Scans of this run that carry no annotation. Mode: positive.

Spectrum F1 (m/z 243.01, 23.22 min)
170.72(7%) | 172.06(100%) | 173.17(12%) | 174.07(12%) | 189.16(8%) | 198.30(4%) | 199.93(92%) | 201.01(11%) | 215.10(12%) | 216.07(100%) | 217.34(18%) | 218.05(5%) | 233.69(5%) | 243.12(37%)

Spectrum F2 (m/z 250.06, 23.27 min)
72.96(4%) | 79.95(10%) | 98.16(5%) | 107.34(8%) | 164.85(10%) | 166.81(22%) | 177.16(14%) | 190.11(25%) | 191.15(29%) | 191.90(22%) | 193.99(19%) | 204.74(71%) | 205.86(19%) | 206.93(11%) | 209.23(8%) | 213.17(47%) | 221.19(28%) | 222.30(33%) | 226.87(3%) | 230.91(55%) | 231.91(5%) | 233.14(24%) | 237.20(7%) | 241.12(10%) | 241.72(18%) | 243.63(7%) | 248.34(25%) | 250.26(100%)

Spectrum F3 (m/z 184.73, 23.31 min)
56.75(4%) | 68.84(46%) | 70.84(21%) | 72.35(4%) | 81.00(35%) | 86.96(12%) | 98.00(3%) | 98.91(100%) | 116.56(5%) | 126.83(3%) | 127.44(6%) | 145.76(3%) | 159.75(4%) | 161.84(10%) | 166.99(4%) | 179.71(8%)

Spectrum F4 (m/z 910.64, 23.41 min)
499.52(18%) | 540.38(16%) | 548.76(13%) | 602.36(13%) | 620.05(59%) | 635.31(30%) | 672.44(68%) | 697.10(34%) | 715.93(26%) | 725.65(68%) | 766.18(15%) | 774.72(42%) | 793.37(20%) | 795.06(13%) | 799.55(17%) | 807.02(13%) | 808.80(8%) | 813.42(7%) | 814.29(11%) | 818.50(33%) | 825.54(36%) | 829.44(54%) | 841.87(29%) | 852.02(36%) | 865.35(22%) | 866.26(8%) | 891.71(100%) | 910.65(13%)

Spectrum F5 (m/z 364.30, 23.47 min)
144.18(22%) | 171.30(18%) | 189.18(11%) | 196.97(11%) | 198.79(15%) | 223.91(10%) | 229.32(17%) | 266.64(32%) | 286.88(11%) | 295.90(20%) | 303.82(14%) | 307.17(13%) | 318.11(8%) | 319.74(9%) | 322.57(33%) | 323.47(9%) | 332.03(8%) | 334.91(51%) | 336.20(100%) | 337.19(22%) | 340.68(9%) | 342.90(17%) | 345.19(40%) | 346.21(36%) | 347.13(47%) | 349.25(33%) | 358.92(25%) | 364.29(26%)

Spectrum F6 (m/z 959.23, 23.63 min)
294.14(38%) | 378.02(14%) | 655.91(32%) | 698.55(24%) | 708.74(40%) | 737.65(44%) | 747.32(15%) | 758.85(25%) | 764.52(49%) | 805.01(29%) | 827.25(28%) | 832.75(100%) | 841.49(17%) | 843.51(25%) | 855.92(37%) | 863.99(17%) | 880.38(26%) | 888.91(25%) | 894.70(44%) | 896.83(15%) | 897.73(26%) | 900.04(59%) | 901.19(20%) | 909.66(44%) | 921.83(19%) | 941.60(13%) | 942.44(20%) | 958.85(12%)

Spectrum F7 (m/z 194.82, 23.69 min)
57.88(12%) | 69.94(4%) | 83.25(5%) | 106.92(5%) | 110.04(8%) | 135.05(100%) | 138.02(71%) | 139.19(4%) | 147.82(4%) | 148.57(7%) | 152.09(10%) | 159.18(7%) | 165.26(7%) | 167.05(14%) | 171.52(12%) | 175.69(4%) | 176.92(4%) | 177.81(6%)

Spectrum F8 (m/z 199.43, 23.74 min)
73.67(29%) | 85.24(48%) | 85.96(8%) | 97.90(7%) | 98.98(10%) | 106.98(11%) | 108.98(28%) | 113.95(8%) | 130.63(12%) | 135.12(15%) | 141.15(20%) | 142.84(16%) | 144.63(100%) | 152.79(39%) | 155.13(22%) | 156.20(18%) | 157.51(84%) | 158.12(21%) | 168.79(10%) | 171.21(21%) | 172.43(11%) | 174.78(46%) | 175.73(59%) | 176.71(38%) | 180.66(44%) | 182.02(26%) | 194.09(20%) | 194.90(8%)

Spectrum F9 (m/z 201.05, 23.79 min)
82.91(22%) | 110.76(41%) | 128.01(3%) | 128.80(100%) | 146.76(13%) | 156.79(17%) | 158.90(5%) | 172.88(4%) | 177.76(7%) | 182.13(3%) | 182.95(34%)

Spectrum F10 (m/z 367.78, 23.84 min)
152.31(12%) | 170.05(15%) | 201.85(38%) | 250.45(24%) | 268.28(20%) | 269.97(16%) | 270.74(14%) | 281.90(19%) | 282.91(29%) | 289.59(18%) | 290.72(12%) | 295.04(19%) | 307.87(29%) | 310.64(16%) | 311.71(21%) | 322.10(100%) | 325.26(14%) | 330.94(28%) | 333.26(13%) | 335.33(10%) | 338.25(82%) | 340.26(38%) | 343.88(12%) | 344.80(35%) | 349.22(62%) | 350.14(64%) | 362.82(20%) | 368.11(45%)

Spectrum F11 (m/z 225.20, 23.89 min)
92.88(29%) | 120.85(8%) | 121.89(4%) | 122.94(9%) | 133.11(9%) | 155.01(5%) | 164.88(100%) | 166.02(8%) | 170.09(9%) | 177.56(5%) | 180.94(26%) | 188.85(5%) | 194.81(25%) | 196.18(19%) | 197.19(7%) | 198.93(5%) | 202.74(4%) | 206.74(9%) | 207.91(5%) | 209.97(4%) | 211.46(3%) | 225.08(28%)

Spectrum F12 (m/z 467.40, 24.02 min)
177.91(58%) | 195.88(11%) | 218.14(10%) | 226.79(40%) | 244.66(15%) | 266.05(38%) | 285.66(14%) | 287.72(25%) | 297.11(11%) | 304.98(83%) | 306.00(10%) | 337.39(40%) | 343.98(13%) | 350.83(33%) | 355.20(15%) | 376.47(17%) | 378.05(10%) | 380.86(35%) | 382.00(71%) | 383.07(26%) | 387.51(22%) | 396.06(39%) | 398.71(26%) | 410.41(29%) | 423.30(36%) | 425.63(100%) | 448.89(54%) | 464.48(19%)

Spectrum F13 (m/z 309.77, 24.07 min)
159.11(7%) | 168.30(25%) | 184.56(10%) | 195.55(13%) | 200.90(21%) | 204.84(11%) | 215.34(8%) | 222.68(14%) | 226.30(10%) | 234.87(9%) | 239.10(11%) | 244.99(9%) | 250.08(30%) | 255.08(12%) | 257.82(6%) | 262.43(7%) | 267.42(16%) | 276.94(7%) | 281.40(62%) | 282.23(15%) | 285.79(32%) | 286.96(6%) | 291.02(100%) | 291.87(74%) | 295.60(30%) | 297.48(33%) | 303.35(8%) | 310.08(48%)

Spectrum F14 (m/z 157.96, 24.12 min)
70.70(3%) | 71.83(5%) | 86.78(7%) | 88.94(23%) | 100.80(12%) | 105.61(8%) | 106.87(79%) | 111.98(13%) | 115.90(7%) | 116.79(7%) | 123.87(18%) | 124.72(100%) | 125.81(4%) | 126.90(8%) | 128.90(13%) | 129.82(16%) | 133.41(15%) | 134.57(4%) | 135.73(8%) | 140.53(57%) | 145.00(6%) | 146.64(18%) | 147.61(30%) | 155.53(6%)

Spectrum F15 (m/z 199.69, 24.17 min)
73.77(58%) | 79.05(9%) | 86.28(16%) | 87.84(11%) | 92.83(7%) | 97.99(16%) | 100.05(4%) | 105.01(6%) | 111.10(7%) | 112.35(14%) | 120.89(5%) | 139.09(6%) | 157.33(27%) | 158.80(41%) | 166.75(24%) | 169.61(16%) | 171.10(21%) | 172.14(25%) | 175.37(11%) | 176.68(100%) | 181.71(49%) | 183.32(6%) | 184.33(25%) | 194.52(5%) | 199.45(11%) | 200.08(18%)

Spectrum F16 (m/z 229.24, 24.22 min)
82.98(5%) | 99.17(6%) | 110.78(8%) | 118.00(5%) | 126.31(6%) | 128.18(7%) | 128.83(89%) | 139.32(6%) | 140.91(25%) | 144.66(4%) | 145.88(13%) | 146.85(65%) | 153.93(5%) | 170.96(4%) | 186.38(6%) | 187.35(5%) | 188.09(4%) | 192.91(37%) | 208.92(4%) | 209.97(31%) | 210.91(100%) | 215.12(9%) | 226.99(3%) | 229.00(19%)

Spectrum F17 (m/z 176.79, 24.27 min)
117.56(5%) | 120.89(14%) | 128.34(5%) | 128.96(5%) | 129.91(4%) | 135.03(16%) | 141.90(9%) | 148.05(8%) | 149.00(13%) | 153.80(19%) | 157.60(16%) | 158.92(100%) | 165.80(12%) | 176.76(50%)

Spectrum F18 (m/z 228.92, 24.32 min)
71.00(3%) | 83.02(5%) | 110.78(9%) | 127.05(4%) | 128.80(93%) | 140.74(11%) | 146.68(48%) | 169.14(4%) | 182.15(6%) | 183.11(7%) | 186.06(4%) | 187.04(4%) | 188.01(5%) | 188.92(4%) | 192.90(22%) | 200.15(5%) | 204.45(5%) | 209.97(9%) | 210.86(100%) | 211.72(4%) | 216.97(4%) | 228.78(42%)

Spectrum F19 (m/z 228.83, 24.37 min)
73.04(3%) | 82.76(5%) | 85.49(6%) | 100.89(7%) | 112.88(3%) | 127.71(7%) | 128.90(46%) | 140.95(10%) | 145.44(17%) | 146.80(78%) | 156.60(3%) | 158.96(3%) | 160.05(5%) | 164.10(8%) | 169.01(8%) | 169.82(5%) | 172.04(6%) | 173.04(6%) | 182.93(5%) | 193.01(23%) | 204.45(11%) | 206.42(4%) | 209.87(25%) | 210.89(100%) | 214.20(33%) | 217.00(13%) | 228.49(15%) | 229.17(50%)

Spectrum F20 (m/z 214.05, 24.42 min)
140.76(8%) | 157.82(100%) | 180.94(6%) | 182.01(3%) | 185.18(5%) | 214.18(14%)

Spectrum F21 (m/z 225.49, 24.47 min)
122.08(1%) | 143.21(1%) | 148.91(1%) | 154.87(1%) | 160.89(1%) | 166.00(1%) | 179.92(2%) | 181.16(2%) | 182.13(13%) | 183.29(6%) | 194.08(1%) | 197.07(1%) | 198.13(2%) | 206.93(4%) | 225.16(100%)

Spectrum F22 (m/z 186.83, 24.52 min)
55.05(5%) | 67.12(3%) | 68.43(12%) | 88.29(8%) | 96.84(15%) | 98.92(11%) | 99.87(6%) | 106.91(4%) | 113.84(9%) | 114.69(19%) | 125.00(3%) | 128.85(35%) | 130.84(8%) | 135.82(39%) | 142.55(12%) | 146.16(25%) | 146.84(28%) | 153.36(6%) | 163.15(5%) | 163.81(93%) | 168.87(32%) | 169.97(16%) | 179.23(3%) | 181.51(100%) | 183.43(6%) | 186.96(19%)

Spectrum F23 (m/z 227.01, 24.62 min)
85.98(32%) | 100.10(13%) | 118.93(3%) | 126.96(7%) | 143.07(8%) | 152.90(8%) | 154.17(5%) | 158.84(34%) | 162.97(10%) | 166.79(5%) | 168.89(7%) | 171.19(5%) | 180.95(17%) | 183.11(6%) | 183.96(9%) | 190.89(4%) | 198.14(6%) | 198.92(27%) | 200.07(3%) | 202.76(6%) | 208.45(14%) | 209.07(100%) | 210.16(4%) | 220.65(3%) | 227.12(12%)

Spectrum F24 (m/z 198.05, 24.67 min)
81.02(1%) | 84.87(1%) | 86.02(1%) | 95.07(1%) | 113.00(17%) | 114.09(2%) | 120.85(1%) | 128.98(1%) | 140.90(1%) | 150.93(1%) | 151.96(8%) | 152.90(2%) | 154.01(1%) | 155.05(1%) | 156.88(1%) | 158.82(3%) | 162.11(1%) | 168.14(1%) | 169.05(8%) | 170.05(1%) | 174.65(5%) | 179.10(5%) | 180.00(14%) | 181.03(2%) | 183.09(1%) | 193.60(3%) | 196.13(2%) | 197.76(100%)

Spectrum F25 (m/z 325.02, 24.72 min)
118.76(7%) | 138.99(8%) | 175.15(8%) | 177.03(11%) | 190.96(29%) | 194.07(9%) | 203.97(15%) | 219.30(19%) | 226.16(6%) | 247.93(6%) | 256.35(21%) | 266.73(5%) | 268.04(6%) | 268.85(7%) | 278.13(7%) | 281.25(14%) | 282.15(6%) | 283.35(11%) | 293.25(7%) | 297.28(7%) | 299.69(7%) | 306.04(34%) | 307.01(39%) | 308.14(7%) | 309.46(13%) | 310.36(8%) | 315.30(6%) | 325.21(100%)

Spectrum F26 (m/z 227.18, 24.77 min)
68.28(4%) | 85.96(56%) | 99.93(24%) | 120.69(3%) | 140.95(4%) | 143.10(3%) | 148.87(4%) | 153.03(15%) | 158.71(18%) | 176.76(5%) | 180.88(9%) | 183.26(6%) | 185.35(14%) | 195.06(8%) | 199.01(35%) | 205.07(4%) | 207.35(9%) | 208.07(15%) | 209.02(100%) | 209.64(12%) | 210.31(3%) | 212.28(14%) | 219.21(5%) | 227.14(35%)

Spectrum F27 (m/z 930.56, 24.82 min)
657.68(24%) | 662.57(8%) | 672.23(10%) | 679.61(11%) | 731.31(28%) | 762.17(12%) | 763.45(4%) | 770.20(13%) | 774.78(23%) | 777.74(64%) | 784.00(41%) | 799.85(5%) | 815.90(20%) | 819.23(43%) | 821.18(13%) | 837.89(41%) | 843.50(17%) | 845.51(26%) | 862.69(29%) | 868.47(8%) | 872.98(18%) | 882.35(18%) | 884.15(35%) | 889.19(100%) | 898.51(16%) | 910.31(19%) | 927.21(44%) | 930.77(20%)

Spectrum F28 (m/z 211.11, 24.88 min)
67.77(4%) | 69.96(35%) | 71.10(3%) | 85.98(35%) | 94.04(3%) | 126.89(11%) | 130.82(4%) | 138.04(9%) | 150.02(4%) | 154.97(24%) | 166.49(13%) | 170.10(3%) | 178.38(10%) | 179.03(52%) | 181.90(4%) | 183.04(100%) | 188.86(4%) | 192.08(6%) | 192.97(69%) | 194.12(23%)

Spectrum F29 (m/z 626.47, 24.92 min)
184.88(51%) | 289.96(25%) | 317.95(5%) | 335.88(5%) | 383.71(20%) | 453.85(31%) | 480.83(24%) | 537.30(85%) | 567.29(41%) | 569.02(35%) | 579.82(36%) | 582.46(19%) | 585.44(73%) | 607.91(100%) | 626.58(19%)

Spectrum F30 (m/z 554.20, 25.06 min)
500.07(4%) | 512.06(3%) | 517.22(4%) | 518.10(8%) | 519.28(6%) | 520.13(4%) | 535.21(9%) | 536.21(100%) | 537.32(24%) | 540.51(4%) | 543.47(4%) | 553.84(27%)

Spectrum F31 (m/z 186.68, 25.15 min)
68.97(9%) | 71.03(10%) | 81.88(7%) | 113.47(9%) | 114.69(15%) | 128.80(17%) | 130.02(14%) | 132.81(5%) | 135.54(16%) | 140.97(5%) | 142.69(11%) | 145.24(19%) | 146.40(51%) | 153.57(9%) | 158.00(7%) | 158.93(25%) | 162.63(7%) | 163.63(85%) | 167.97(21%) | 168.90(60%) | 169.67(16%) | 171.12(10%) | 172.97(5%) | 181.52(100%) | 182.53(11%) | 186.92(10%)

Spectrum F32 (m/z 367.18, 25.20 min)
195.08(28%) | 197.06(19%) | 230.99(11%) | 245.99(42%) | 255.06(10%) | 281.28(13%) | 289.74(17%) | 292.93(12%) | 298.98(55%) | 309.13(11%) | 310.35(12%) | 311.96(11%) | 316.10(14%) | 318.65(17%) | 323.08(16%) | 325.21(19%) | 330.15(19%) | 331.23(11%) | 334.93(17%) | 335.95(16%) | 338.30(23%) | 340.09(30%) | 343.74(34%) | 347.82(9%) | 349.14(54%) | 349.90(30%) | 351.67(34%) | 367.13(100%)

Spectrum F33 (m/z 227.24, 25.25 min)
85.97(38%) | 153.98(5%) | 170.68(3%) | 180.97(7%) | 181.99(95%) | 199.07(100%) | 209.02(6%)

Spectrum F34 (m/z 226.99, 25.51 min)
67.86(4%) | 85.82(27%) | 100.16(4%) | 111.94(4%) | 114.12(5%) | 127.87(12%) | 138.59(4%) | 152.90(5%) | 153.99(6%) | 158.76(12%) | 166.98(5%) | 169.06(3%) | 170.96(17%) | 180.15(7%) | 181.08(10%) | 181.99(100%) | 190.04(4%) | 190.74(3%) | 194.96(7%) | 198.04(16%) | 199.00(78%) | 203.52(5%) | 208.03(4%) | 209.02(70%) | 210.09(3%) | 218.79(9%) | 224.94(5%) | 227.18(7%)

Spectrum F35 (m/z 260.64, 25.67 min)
85.79(10%) | 92.82(4%) | 120.09(91%) | 188.11(8%) | 214.98(14%) | 216.03(57%) | 231.56(3%) | 232.33(4%) | 233.00(100%) | 242.80(8%) | 260.89(7%)

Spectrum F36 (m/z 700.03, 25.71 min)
389.99(35%) | 435.17(20%) | 447.95(76%) | 470.67(25%) | 488.18(26%) | 491.05(84%) | 497.23(5%) | 502.91(6%) | 537.27(19%) | 555.79(46%) | 558.86(31%) | 564.80(27%) | 586.66(8%) | 594.55(40%) | 615.10(56%) | 621.07(69%) | 626.01(21%) | 632.98(48%) | 641.88(19%) | 643.01(25%) | 661.32(16%) | 668.41(73%) | 670.69(18%) | 681.93(100%)

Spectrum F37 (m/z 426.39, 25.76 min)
204.71(8%) | 225.74(7%) | 254.03(9%) | 258.52(15%) | 260.24(15%) | 261.08(20%) | 261.93(8%) | 263.31(27%) | 270.38(6%) | 284.93(16%) | 314.03(9%) | 324.71(31%) | 325.92(34%) | 327.50(9%) | 336.46(12%) | 338.94(24%) | 350.28(7%) | 352.88(6%) | 365.06(17%) | 368.26(9%) | 383.00(15%) | 397.19(10%) | 398.49(14%) | 399.12(23%) | 408.83(100%) | 424.08(15%) | 424.68(16%) | 426.28(37%)

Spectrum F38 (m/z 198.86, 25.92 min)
70.21(2%) | 73.96(8%) | 78.96(2%) | 85.04(2%) | 96.87(3%) | 112.84(2%) | 141.49(3%) | 152.82(3%) | 153.98(23%) | 156.52(3%) | 157.13(4%) | 166.14(9%) | 167.20(50%) | 169.08(3%) | 170.10(3%) | 171.16(7%) | 173.64(3%) | 174.72(6%) | 175.85(8%) | 180.23(4%) | 180.88(57%) | 181.74(3%) | 184.25(3%) | 199.04(100%)

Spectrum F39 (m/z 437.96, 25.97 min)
172.36(45%) | 173.89(39%) | 194.21(42%) | 207.10(19%) | 233.03(26%) | 260.95(12%) | 286.78(38%) | 295.96(22%) | 344.08(37%) | 352.92(10%) | 356.07(18%) | 364.68(27%) | 367.55(19%) | 368.85(100%) | 370.15(16%) | 374.81(54%) | 391.35(27%) | 392.22(20%) | 394.03(72%) | 400.83(48%) | 402.39(40%) | 405.59(30%) | 407.09(12%) | 408.23(64%) | 419.13(55%) | 420.14(79%) | 421.01(86%) | 438.21(26%)

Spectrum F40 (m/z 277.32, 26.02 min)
121.96(4%) | 147.89(2%) | 149.10(2%) | 166.77(4%) | 176.79(4%) | 180.89(1%) | 189.11(21%) | 195.61(5%) | 202.98(2%) | 216.09(5%) | 220.84(4%) | 222.35(1%) | 230.99(16%) | 235.24(5%) | 239.50(7%) | 244.69(4%) | 249.18(28%) | 250.18(11%) | 253.88(6%) | 257.06(4%) | 258.75(5%) | 259.97(14%) | 260.92(2%) | 263.02(2%) | 270.67(2%) | 277.20(100%)

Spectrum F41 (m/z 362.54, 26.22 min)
177.12(7%) | 223.01(32%) | 226.85(21%) | 238.84(42%) | 258.03(11%) | 260.18(4%) | 271.02(43%) | 278.09(6%) | 295.88(21%) | 296.66(10%) | 301.61(13%) | 305.20(27%) | 314.95(28%) | 318.24(42%) | 319.39(12%) | 320.43(6%) | 321.22(4%) | 326.44(13%) | 331.54(14%) | 334.08(51%) | 335.10(13%) | 336.13(5%) | 344.09(40%) | 345.04(56%) | 347.34(28%) | 349.09(7%) | 355.10(8%) | 362.19(100%)

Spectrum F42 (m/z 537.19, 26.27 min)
180.72(20%) | 239.16(39%) | 250.88(21%) | 310.34(15%) | 336.12(19%) | 341.73(16%) | 345.24(18%) | 371.53(20%) | 388.85(15%) | 410.25(30%) | 420.32(20%) | 424.10(39%) | 450.09(28%) | 451.13(39%) | 478.34(28%) | 479.47(72%) | 483.07(14%) | 492.97(81%) | 499.55(21%) | 500.91(23%) | 506.25(20%) | 508.46(21%) | 509.29(13%) | 510.96(42%) | 516.40(36%) | 517.50(62%) | 518.38(100%) | 519.20(76%)

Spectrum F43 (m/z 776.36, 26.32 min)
486.55(37%) | 508.43(30%) | 522.86(46%) | 561.06(39%) | 581.82(23%) | 606.64(16%) | 626.18(100%) | 647.96(23%) | 649.71(8%) | 657.53(34%) | 661.50(10%) | 679.05(12%) | 692.73(35%) | 707.58(51%) | 708.82(31%) | 709.50(33%) | 716.55(57%) | 725.58(45%) | 727.29(32%) | 745.85(46%) | 747.70(46%) | 748.46(22%) | 754.23(16%) | 758.19(13%) | 759.51(29%) | 767.77(45%) | 776.55(19%)

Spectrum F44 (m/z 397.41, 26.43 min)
134.88(13%) | 184.87(12%) | 194.77(9%) | 207.17(15%) | 211.04(11%) | 214.84(13%) | 244.69(16%) | 245.76(14%) | 261.22(12%) | 262.09(9%) | 264.31(11%) | 271.09(23%) | 292.12(15%) | 300.12(13%) | 309.89(12%) | 324.79(17%) | 328.93(9%) | 338.07(14%) | 350.45(19%) | 365.46(29%) | 366.17(25%) | 368.27(39%) | 369.48(11%) | 378.84(100%) | 380.09(34%) | 382.37(15%) | 390.63(11%) | 397.53(21%)

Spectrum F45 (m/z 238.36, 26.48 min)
94.14(15%) | 94.86(26%) | 116.06(58%) | 135.21(21%) | 137.81(13%) | 145.93(10%) | 153.87(26%) | 160.68(13%) | 161.94(42%) | 165.02(20%) | 168.13(21%) | 169.85(26%) | 178.17(19%) | 185.00(51%) | 193.89(13%) | 195.17(51%) | 197.09(44%) | 206.59(23%) | 210.15(52%) | 211.24(20%) | 214.67(51%) | 219.94(63%) | 221.01(54%) | 222.29(100%) | 224.09(33%) | 233.81(26%) | 236.74(33%) | 238.21(85%)

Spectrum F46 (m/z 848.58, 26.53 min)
463.32(66%) | 508.74(35%) | 546.04(39%) | 603.70(90%) | 604.88(73%) | 610.08(16%) | 661.19(30%) | 688.31(26%) | 717.22(52%) | 718.66(14%) | 724.48(38%) | 733.03(21%) | 734.77(31%) | 756.51(58%) | 763.48(20%) | 768.66(79%) | 773.92(15%) | 774.86(49%) | 791.23(40%) | 801.95(79%) | 804.41(41%) | 811.54(43%) | 817.36(74%) | 820.43(55%) | 830.32(86%) | 831.18(69%) | 845.02(84%) | 848.83(100%)

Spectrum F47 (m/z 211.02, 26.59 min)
70.02(18%) | 86.01(31%) | 92.62(3%) | 94.16(16%) | 108.88(5%) | 127.01(5%) | 138.06(5%) | 139.64(4%) | 147.23(3%) | 152.03(6%) | 154.98(11%) | 164.90(22%) | 175.09(7%) | 181.80(5%) | 182.99(75%) | 188.07(8%) | 191.73(3%) | 192.94(100%) | 194.19(26%) | 197.10(4%) | 200.56(7%) | 204.04(6%) | 205.51(4%) | 211.02(4%)

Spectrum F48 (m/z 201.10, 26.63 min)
85.15(3%) | 96.71(4%) | 110.77(35%) | 122.69(5%) | 125.25(4%) | 128.82(100%) | 146.82(34%) | 152.65(7%) | 155.11(5%) | 164.90(7%) | 174.54(4%) | 182.97(42%) | 186.57(3%) | 200.86(10%)

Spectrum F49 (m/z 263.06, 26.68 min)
120.17(28%) | 147.12(37%) | 148.10(28%) | 175.30(100%) | 176.51(30%) | 185.01(19%) | 204.18(56%) | 206.24(14%) | 208.61(9%) | 217.37(21%) | 218.30(35%) | 219.83(25%) | 221.03(40%) | 222.03(12%) | 225.89(12%) | 226.56(7%) | 230.04(22%) | 233.58(16%) | 234.21(28%) | 235.11(44%) | 239.17(14%) | 239.91(28%) | 243.35(58%) | 244.83(51%) | 248.80(8%) | 251.07(14%) | 256.46(14%) | 258.32(13%)

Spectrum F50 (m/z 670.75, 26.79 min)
422.25(58%) | 423.93(57%) | 461.13(25%) | 508.38(8%) | 517.01(19%) | 542.50(43%) | 601.69(19%) | 605.29(15%) | 611.10(33%) | 623.93(37%) | 626.97(100%) | 639.75(48%) | 641.41(55%) | 642.30(27%) | 660.48(10%) | 662.16(15%) | 670.61(19%)

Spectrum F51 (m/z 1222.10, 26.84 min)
645.98(6%) | 654.95(17%) | 755.05(3%) | 766.05(7%) | 778.48(8%) | 865.90(45%) | 868.22(5%) | 878.24(69%) | 890.08(53%) | 958.05(10%) | 978.19(48%) | 979.40(9%) | 990.08(41%) | 990.83(6%) | 998.15(8%) | 1010.00(15%) | 1090.09(100%) | 1116.80(17%) | 1154.73(6%) | 1178.21(7%) | 1222.32(5%)

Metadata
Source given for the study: lichen-associated bacterial communities
Acquired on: Ion trap LC/MS Thermo
Preparation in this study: Bacterial extracts analysed by LC-MS on a Thermo ion trap instrument in positive ionisation mode.
Method: positive mode, ion trap LC-MS
Dataset: lichen-associated bacterial communities extracts positive mode
